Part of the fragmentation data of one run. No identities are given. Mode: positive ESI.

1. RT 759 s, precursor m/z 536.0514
peaks = {149.1205: 3, 177.1168: 3, 203.0565: 3, 244.1707: 4, 245.1352: 100, 246.1319: 15, 247.1196: 8, 299.1214: 15, 327.2245: 4, 341.2293: 3, 377.3119: 3, 475.3603: 8, 489.2546: 4, 490.3738: 4, 491.2999: 11, 499.1954: 3, 501.2154: 12, 517.2277: 38, 518.2605: 21, 519.2092: 96}

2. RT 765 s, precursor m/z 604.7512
peaks = {269.1486: 16, 270.1498: 6, 313.1118: 23, 314.0638: 4, 315.1446: 4, 349.1479: 7, 350.0928: 4, 365.1773: 5, 366.2451: 4, 367.2012: 7, 515.2902: 36, 516.2811: 10, 517.3180: 37, 518.2822: 14, 541.2621: 19, 542.2858: 5, 543.2664: 21, 544.2441: 8, 559.2424: 100, 560.2459: 26, 561.2772: 87, 562.2240: 38, 585.2024: 38, 586.1904: 19, 587.1629: 23, 588.2030: 10}

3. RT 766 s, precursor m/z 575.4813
peaks = {204.1635: 6, 247.1647: 9, 285.1039: 54, 286.1149: 8, 287.0573: 7, 313.1293: 100, 314.1273: 25, 315.1706: 17, 340.1581: 6, 355.2191: 11, 365.2208: 24, 367.2144: 7, 379.1558: 14, 407.2281: 8, 423.2081: 15, 463.4316: 7, 467.0616: 7, 485.0363: 7, 513.3020: 26, 514.2127: 6, 521.4357: 7, 529.1407: 10, 531.1964: 74, 532.2272: 18, 533.2146: 18, 539.2378: 16, 547.2632: 26, 548.2731: 11, 555.2134: 9, 556.4839: 8, 557.2506: 69, 558.1126: 31, 558.2966: 16, 559.2482: 45, 564.8748: 7, 573.3511: 17}

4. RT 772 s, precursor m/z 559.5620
peaks = {313.1376: 3, 365.2427: 4, 434.1979: 8, 515.2831: 100, 516.2557: 33, 517.2800: 12, 541.2565: 17, 542.2373: 6, 543.2466: 3}

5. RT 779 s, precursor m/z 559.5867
peaks = {367.1569: 6, 407.1940: 4, 434.2349: 5, 487.2550: 3, 515.2582: 100, 516.2498: 36, 517.3115: 7, 541.2250: 15, 542.2238: 5}

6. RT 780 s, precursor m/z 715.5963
peaks = {559.1924: 5, 603.2203: 100, 604.1825: 39, 605.1947: 11}

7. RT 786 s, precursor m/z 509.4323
peaks = {245.1694: 4, 299.2161: 6, 341.1808: 3, 357.1993: 24, 358.2004: 6, 383.2233: 42, 384.2020: 8, 490.8601: 4, 491.2706: 100, 492.2141: 27, 493.3215: 4}

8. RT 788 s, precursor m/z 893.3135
peaks = {313.1604: 12, 349.1375: 3, 515.3364: 5, 541.2888: 9, 559.2485: 12, 560.3124: 4, 567.2024: 3, 583.2117: 5, 585.2046: 25, 586.2404: 5, 601.2288: 6, 603.2454: 34, 604.2178: 11, 637.2391: 4, 761.3585: 4, 787.4964: 6, 803.3820: 5, 804.3751: 3, 805.4592: 20, 806.4787: 11, 813.3656: 4, 814.5030: 3, 829.3491: 10, 830.4799: 4, 831.3965: 32, 832.3995: 18, 847.4357: 30, 848.3906: 17, 849.4109: 100, 850.4034: 47, 857.3401: 7, 858.3536: 3, 873.3672: 31, 874.3693: 20, 875.3216: 63, 876.3273: 33}

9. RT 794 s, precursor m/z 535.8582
peaks = {149.1252: 6, 215.1085: 5, 244.1074: 6, 245.1075: 100, 246.1081: 17, 491.2382: 6, 501.1711: 8, 517.2295: 8, 519.2255: 41}

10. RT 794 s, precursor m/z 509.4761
peaks = {299.1811: 6, 355.1936: 3, 357.2321: 36, 358.2344: 9, 359.2358: 4, 365.1763: 6, 383.1793: 77, 384.1904: 20, 423.2642: 4, 433.2070: 4, 473.2732: 6, 491.2365: 100, 492.2496: 34}

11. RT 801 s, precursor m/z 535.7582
peaks = {149.0694: 4, 177.0295: 7, 189.0221: 3, 216.0433: 4, 217.1792: 4, 244.0128: 7, 245.0959: 100, 246.1369: 7, 247.1827: 6, 299.2569: 4, 301.1478: 6, 343.2270: 4, 425.1664: 3, 491.1988: 10, 492.1841: 4, 499.2407: 4, 501.2551: 12, 517.2719: 21, 518.2465: 13, 519.2203: 52}

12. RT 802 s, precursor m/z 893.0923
peaks = {311.0864: 3, 313.1714: 5, 539.4108: 5, 541.2842: 4, 557.2299: 7, 583.2372: 11, 584.1936: 7, 585.2153: 6, 601.2101: 14, 602.2223: 6, 603.2308: 17, 604.1691: 4, 637.2234: 9, 638.1412: 3, 759.3995: 3, 785.4384: 6, 786.3580: 4, 803.4728: 8, 804.3945: 8, 805.4619: 10, 829.3985: 29, 830.3867: 17, 831.4244: 20, 832.4368: 6, 847.4116: 100, 848.4032: 39, 849.3704: 53, 850.3819: 18, 855.3401: 11, 856.3250: 8, 857.2751: 5, 873.3582: 85, 874.3403: 46, 875.3325: 39, 876.3519: 17, 891.3622: 4}

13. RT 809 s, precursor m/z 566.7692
peaks = {267.3182: 3, 341.3371: 73, 342.3153: 14, 359.2961: 6, 385.7763: 11, 386.3184: 3, 387.2680: 100, 387.7472: 35, 388.2222: 44, 388.7296: 21, 389.2106: 5, 415.1830: 7, 507.1874: 9}

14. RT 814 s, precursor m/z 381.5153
peaks = {130.0212: 21, 174.0842: 37, 177.0838: 15, 179.1156: 25, 189.1787: 41, 199.0843: 27, 212.1156: 17, 213.0537: 17, 219.1467: 55, 234.0222: 16, 235.0222: 31, 241.1155: 30, 263.2119: 30, 269.1472: 42, 271.0217: 22, 274.0840: 28, 283.3340: 18, 287.9031: 21, 305.9283: 42, 309.0221: 28, 311.1249: 88, 328.0533: 28, 339.0090: 42, 340.1041: 100, 341.0804: 36, 344.2096: 50, 350.1154: 36, 359.2139: 51, 362.2404: 20, 362.4301: 47, 362.9407: 38, 363.1990: 49, 363.3543: 71, 364.8656: 38}

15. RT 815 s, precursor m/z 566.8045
peaks = {254.0505: 4, 267.0708: 3, 341.3152: 61, 342.3573: 20, 359.2895: 4, 385.6596: 8, 386.2232: 3, 387.2331: 100, 387.7122: 26, 388.2060: 55, 388.7279: 15, 389.2920: 5, 415.2364: 10, 433.2021: 6, 464.9956: 4, 491.2206: 3, 507.1871: 4, 509.1930: 4, 547.2156: 6, 548.7410: 3, 551.3080: 7}

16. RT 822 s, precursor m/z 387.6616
peaks = {125.1504: 5, 151.1850: 6, 175.0289: 6, 203.1445: 7, 233.2093: 6, 235.1472: 5, 240.1779: 5, 242.1052: 8, 247.0133: 7, 248.9543: 5, 254.0992: 27, 267.2203: 6, 273.0288: 8, 275.1512: 11, 285.2277: 5, 300.9907: 7, 315.0533: 7, 320.1781: 5, 324.2719: 12, 340.4083: 9, 341.2771: 100, 342.2728: 21, 343.1791: 5, 350.0530: 6, 358.3029: 8, 365.0537: 6, 366.1264: 5, 367.9906: 5, 368.7406: 5, 369.1331: 20, 374.1106: 5, 378.3672: 14}

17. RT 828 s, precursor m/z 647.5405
peaks = {235.0458: 10, 273.0096: 5, 291.0596: 14, 298.0542: 4, 329.1651: 14, 330.1474: 7, 347.1378: 13, 385.1872: 36, 386.2267: 6, 423.1726: 3, 425.2362: 5, 441.2487: 100, 442.2751: 24, 479.2530: 6, 489.3252: 6, 535.3623: 7, 591.3180: 49, 592.3517: 19, 593.3085: 5, 601.4423: 4, 627.1570: 4, 627.3843: 5, 628.2239: 5, 629.3397: 11, 630.3444: 4, 644.6082: 6, 644.8646: 10, 645.3393: 10}

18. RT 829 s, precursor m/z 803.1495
peaks = {380.2278: 28, 409.2564: 51, 466.2223: 36, 467.2669: 82, 516.2974: 40, 525.4166: 35, 545.3471: 30, 554.2577: 28, 603.4121: 44, 612.3499: 44, 619.3132: 31, 669.8860: 40, 680.1970: 27, 739.4745: 29, 756.4888: 32, 757.4893: 27, 759.4418: 71, 774.9255: 37, 777.3378: 28, 780.4327: 29, 781.4024: 61, 782.5142: 100, 783.4081: 56, 784.3132: 49, 785.3681: 62, 786.5760: 32, 793.4474: 41, 795.1818: 35, 795.5294: 73, 796.5842: 52, 797.3030: 44, 797.5623: 44, 798.2642: 35, 800.5150: 39, 801.5719: 29}

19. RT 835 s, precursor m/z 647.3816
peaks = {235.0406: 5, 273.0977: 4, 291.1062: 12, 292.1204: 4, 329.1705: 20, 330.1700: 4, 347.1935: 19, 367.1509: 3, 380.6730: 3, 385.2165: 30, 386.2195: 5, 423.1692: 5, 425.1628: 5, 429.2093: 5, 441.2520: 100, 442.3149: 24, 443.1453: 4, 479.2043: 3, 535.3015: 7, 548.2119: 4, 591.2764: 35, 592.3500: 23, 593.2635: 4, 613.3302: 11, 627.4053: 11, 628.3305: 14, 629.2348: 4, 630.2070: 4, 644.8097: 13, 645.3596: 16}

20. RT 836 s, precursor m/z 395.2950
peaks = {187.0534: 6, 197.1945: 9, 201.1715: 13, 229.1994: 8, 237.1792: 14, 241.1540: 9, 243.0441: 7, 251.0923: 38, 253.0665: 6, 267.1194: 9, 269.1351: 34, 270.1728: 8, 271.1491: 6, 281.9905: 5, 283.1624: 8, 293.1756: 43, 295.2403: 9, 307.2452: 17, 311.1827: 86, 312.1702: 6, 314.1155: 7, 321.0967: 9, 322.0529: 6, 325.1677: 16, 335.2714: 10, 349.1955: 12, 354.1108: 12, 372.4481: 14, 372.8560: 5, 373.6802: 5, 374.1955: 11, 375.0650: 10, 376.3095: 12, 377.2851: 100, 378.2204: 19, 378.9911: 6}

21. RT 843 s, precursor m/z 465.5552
peaks = {189.0859: 4, 239.1792: 4, 314.0531: 3, 340.1469: 3, 351.2438: 50, 352.2020: 6, 353.2076: 100, 354.1992: 25, 355.1768: 5, 379.1167: 4, 385.4594: 5, 390.2092: 4, 421.2740: 5, 431.1928: 5, 447.3713: 4}

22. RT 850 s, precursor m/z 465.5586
peaks = {245.0228: 5, 265.2675: 7, 302.1535: 3, 311.1118: 4, 312.2936: 3, 338.2600: 4, 343.1781: 4, 350.1780: 4, 351.2774: 29, 352.2867: 4, 353.2236: 100, 354.2319: 19, 355.1718: 7, 375.2720: 3, 405.1520: 6, 408.2703: 3, 409.1429: 4, 415.3032: 3, 417.4647: 3, 421.1886: 5, 423.1379: 4, 434.0987: 4, 438.2104: 3, 440.4281: 4, 443.5242: 3, 444.2394: 6, 447.2085: 7, 448.4321: 6, 449.2782: 7, 450.5533: 3, 453.3029: 4}

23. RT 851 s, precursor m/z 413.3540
peaks = {120.9905: 4, 137.1153: 4, 170.9743: 12, 173.0946: 4, 174.1475: 5, 189.0658: 10, 200.2407: 3, 201.0876: 4, 217.1259: 9, 228.1544: 5, 249.1157: 4, 259.1485: 5, 268.2431: 7, 269.1409: 9, 270.1334: 4, 283.1553: 9, 284.1107: 12, 287.1349: 6, 290.9910: 4, 301.0978: 100, 302.1010: 13, 353.1060: 4, 357.1781: 4, 357.6792: 4, 376.1702: 4, 383.1481: 6, 390.7136: 6, 393.3040: 30, 394.2543: 29, 395.2355: 12, 396.3275: 13, 397.1818: 3, 399.0579: 6, 403.9911: 4, 407.4281: 3, 411.2709: 6}

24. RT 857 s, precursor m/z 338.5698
peaks = {109.1229: 6, 114.1331: 3, 121.0997: 6, 125.0775: 5, 135.1446: 11, 137.1378: 3, 149.1460: 12, 156.1515: 4, 163.1553: 12, 165.1465: 4, 167.1764: 3, 177.1928: 6, 184.1360: 3, 191.1812: 7, 205.1906: 5, 209.1405: 4, 212.2051: 5, 219.1989: 6, 221.2202: 4, 226.2377: 6, 233.2647: 5, 240.2391: 5, 254.2403: 6, 268.2632: 9, 282.2726: 3, 303.2926: 100, 304.3188: 20, 321.2937: 93, 322.3247: 16}

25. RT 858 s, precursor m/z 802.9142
peaks = {380.2349: 32, 447.2425: 27, 467.2648: 52, 467.7802: 33, 495.3640: 36, 503.3310: 37, 523.5842: 27, 553.2739: 30, 554.8723: 30, 583.2827: 34, 583.8602: 29, 612.3768: 35, 621.3481: 35, 720.4708: 30, 735.4628: 28, 745.1793: 27, 757.4039: 31, 781.3405: 34, 782.4422: 48, 783.4377: 65, 783.7476: 26, 784.5247: 51, 785.5175: 40, 786.5057: 41, 790.7102: 29, 794.4279: 30, 795.0484: 40, 795.4760: 80, 796.4313: 31, 797.2382: 35, 797.5034: 78, 797.8679: 100, 798.4630: 44, 799.0455: 68, 799.5242: 27, 800.5074: 27}

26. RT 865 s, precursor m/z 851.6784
peaks = {343.1171: 25, 460.1780: 23, 473.2100: 27, 485.2721: 24, 496.2275: 31, 554.4175: 30, 569.7721: 33, 625.5875: 35, 626.2719: 31, 684.4852: 36, 702.0231: 28, 705.3972: 34, 721.3968: 25, 737.3859: 40, 741.9592: 24, 764.2742: 28, 798.5532: 28, 803.1727: 27, 805.4843: 42, 806.4772: 27, 808.3032: 29, 822.2408: 30, 825.5723: 24, 831.4012: 34, 836.6342: 26, 839.6161: 32, 839.9327: 45, 844.4946: 24, 845.0120: 61, 845.5876: 47, 846.0847: 43, 847.4026: 25, 848.2557: 88, 848.8674: 93, 849.1588: 28, 849.5560: 100}

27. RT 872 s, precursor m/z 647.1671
peaks = {263.1475: 6, 351.2011: 5, 380.2944: 5, 381.3680: 4, 385.2345: 6, 390.2067: 5, 395.7256: 7, 419.2132: 25, 441.3275: 7, 442.3384: 6, 461.2571: 5, 463.2232: 5, 495.3608: 6, 496.2364: 6, 513.3220: 31, 514.3090: 9, 519.3036: 6, 527.3378: 8, 563.3763: 5, 589.3315: 4, 598.3080: 8, 600.4151: 9, 601.3389: 10, 602.4112: 6, 609.3054: 4, 613.3050: 5, 625.4285: 6, 628.3252: 5, 629.4059: 11, 630.0028: 5, 630.6086: 7, 637.8445: 4, 644.4025: 14, 644.6000: 45, 644.8903: 17, 645.4163: 100}

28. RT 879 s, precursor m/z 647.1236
peaks = {441.3146: 4, 527.3397: 21, 528.3341: 3, 603.3318: 4, 627.4172: 4, 628.3509: 8, 629.3818: 6, 630.4344: 4, 644.6385: 3, 645.4203: 100}

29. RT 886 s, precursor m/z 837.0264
peaks = {517.8345: 40, 518.3293: 51, 567.2738: 81, 577.5073: 47, 582.8005: 37, 583.3208: 33, 602.3033: 45, 605.8343: 33, 612.3969: 34, 626.8969: 35, 665.5022: 37, 679.2968: 39, 684.4099: 33, 691.2972: 72, 749.4692: 46, 757.2731: 40, 792.7128: 54, 795.5186: 52, 796.1163: 65, 799.9252: 35, 807.9912: 50, 809.2574: 52, 822.0845: 35, 830.9417: 81, 831.5411: 66, 833.4984: 100, 833.8665: 40, 834.1775: 70, 834.5281: 86, 835.0098: 43}

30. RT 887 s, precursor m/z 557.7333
peaks = {221.2117: 9, 269.1538: 9, 274.9905: 15, 290.7122: 12, 293.1436: 11, 305.1445: 9, 313.2314: 10, 313.9906: 11, 333.0226: 10, 360.2406: 11, 381.1669: 13, 387.3083: 9, 401.3019: 26, 402.3073: 15, 417.2404: 9, 426.3698: 12, 431.2928: 35, 433.3941: 14, 443.0906: 17, 471.1921: 24, 472.4044: 18, 477.0125: 16, 478.3384: 14, 479.3157: 15, 497.1779: 9, 499.4647: 13, 513.4458: 28, 514.2961: 15, 515.2830: 100, 516.3110: 13, 520.2308: 12, 538.2946: 41, 538.4578: 10, 539.2642: 27, 540.2985: 58, 541.3478: 41}

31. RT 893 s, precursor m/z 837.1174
peaks = {351.1468: 38, 429.2624: 42, 438.2716: 36, 467.2086: 50, 489.3835: 31, 505.5055: 34, 517.3218: 43, 518.8008: 41, 567.7681: 35, 612.7726: 37, 619.3661: 31, 643.5883: 31, 654.3638: 42, 669.4182: 46, 671.4238: 37, 690.8032: 34, 692.9061: 35, 699.9750: 49, 712.3223: 36, 719.4090: 61, 741.4594: 32, 779.1171: 49, 781.5405: 54, 793.8656: 34, 795.6608: 65, 799.1157: 44, 802.8345: 36, 815.0537: 35, 821.0428: 41, 828.7719: 35, 830.9894: 50, 831.3690: 100, 831.8326: 43, 832.3350: 38, 834.1921: 66, 834.9760: 34}

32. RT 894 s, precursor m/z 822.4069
peaks = {330.2974: 19, 360.0543: 32, 383.7718: 19, 404.9097: 24, 407.0286: 23, 409.2648: 31, 438.2856: 28, 467.7560: 24, 531.2402: 36, 534.2562: 21, 553.3635: 22, 553.8265: 21, 582.2864: 45, 661.4601: 22, 671.4332: 18, 679.3741: 19, 700.4855: 29, 719.4460: 30, 727.9256: 18, 735.4581: 23, 737.4708: 19, 777.5034: 22, 786.9899: 18, 795.5748: 25, 814.4564: 20, 814.7269: 25, 815.5103: 50, 815.9710: 31, 816.5471: 29, 817.5812: 30, 818.6188: 22, 819.1148: 19, 819.4707: 100, 819.8081: 26, 820.5000: 84}

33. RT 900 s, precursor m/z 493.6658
peaks = {145.0218: 5, 163.2049: 4, 184.2092: 5, 209.0378: 3, 212.1160: 6, 214.9906: 6, 239.2096: 6, 244.2406: 3, 270.2784: 4, 287.1469: 7, 291.1157: 3, 299.2491: 12, 316.8121: 4, 341.1470: 5, 379.2758: 53, 380.2782: 6, 381.2361: 100, 382.2258: 19, 383.2084: 7, 420.9594: 10, 421.3383: 7, 432.2985: 9, 440.5227: 7, 453.7408: 4, 474.1128: 4, 482.3668: 4}

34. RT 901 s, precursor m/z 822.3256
peaks = {313.1284: 26, 390.1996: 22, 395.8347: 23, 458.2340: 29, 467.3099: 42, 467.7601: 26, 495.3419: 28, 496.2571: 47, 526.2916: 32, 549.2723: 36, 553.3163: 35, 554.3416: 43, 554.7938: 29, 563.3645: 23, 564.4077: 22, 577.3892: 25, 610.2327: 33, 619.2539: 32, 640.2094: 22, 650.8038: 30, 661.3998: 66, 670.0756: 27, 677.2116: 30, 703.4588: 36, 737.4039: 52, 788.0224: 24, 795.3926: 36, 797.4595: 28, 815.3425: 34, 817.2422: 39, 818.1800: 33, 819.0556: 23, 819.7212: 28, 820.0263: 59, 820.2432: 100}

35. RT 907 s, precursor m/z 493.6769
peaks = {200.0904: 7, 269.9913: 9, 298.2266: 21, 301.1778: 4, 308.0397: 5, 325.1468: 7, 327.1465: 4, 330.1467: 4, 339.0899: 4, 355.3234: 6, 363.3071: 4, 378.9346: 4, 379.2595: 50, 380.1501: 5, 381.2459: 100, 382.2469: 22, 415.3667: 4, 429.4618: 4, 431.0531: 4, 433.3030: 5, 436.4176: 8, 447.2184: 7, 452.4911: 4, 452.8769: 5, 454.3854: 4, 458.3031: 4, 466.2100: 4, 471.3212: 6, 472.3273: 5, 472.8056: 5, 475.3009: 7, 475.5274: 4, 477.7168: 4, 479.4171: 4, 484.0538: 5, 491.3130: 4}

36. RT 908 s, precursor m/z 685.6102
peaks = {316.2717: 7, 329.0551: 6, 337.0219: 4, 363.7765: 6, 428.4763: 6, 439.2712: 7, 449.8969: 5, 489.2360: 6, 496.2428: 4, 512.2776: 5, 548.3466: 4, 555.3345: 4, 557.2767: 6, 561.2717: 4, 577.8342: 6, 580.8970: 5, 612.3177: 6, 619.3030: 4, 621.3122: 4, 640.3267: 8, 641.3359: 5, 658.3060: 3, 665.3187: 7, 666.3687: 4, 667.3286: 4, 671.8968: 4, 676.0842: 5, 678.6168: 4, 680.5027: 16, 680.9136: 97, 681.1670: 100, 681.4131: 44, 681.6494: 35, 681.8004: 17, 682.1224: 17, 683.5062: 8}

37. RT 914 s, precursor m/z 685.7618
peaks = {215.0219: 50, 450.1782: 42, 515.7786: 83, 582.2094: 100, 603.4548: 5, 604.3652: 31, 665.5546: 21}

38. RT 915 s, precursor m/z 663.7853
peaks = {495.2584: 16, 496.2390: 4, 551.3035: 57, 552.2890: 26, 553.3121: 5, 607.3175: 100, 608.2647: 34, 609.2721: 6}

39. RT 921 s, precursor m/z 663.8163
peaks = {495.2531: 15, 496.2326: 4, 551.2810: 62, 552.2451: 21, 553.3353: 4, 607.3032: 100, 608.2694: 40, 609.2405: 8}

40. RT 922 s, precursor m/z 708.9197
peaks = {607.3293: 21, 608.3147: 11, 663.4094: 100, 664.3177: 39, 665.3678: 8}

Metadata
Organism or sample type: Fungi
Instrument: amaZon X
Preparation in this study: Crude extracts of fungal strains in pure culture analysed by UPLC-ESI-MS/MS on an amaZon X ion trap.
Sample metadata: setting: root endosphere isolate; material: crude extract of pure fungal culture; method: UPLC-ESI-MS/MS, amaZon X
Project: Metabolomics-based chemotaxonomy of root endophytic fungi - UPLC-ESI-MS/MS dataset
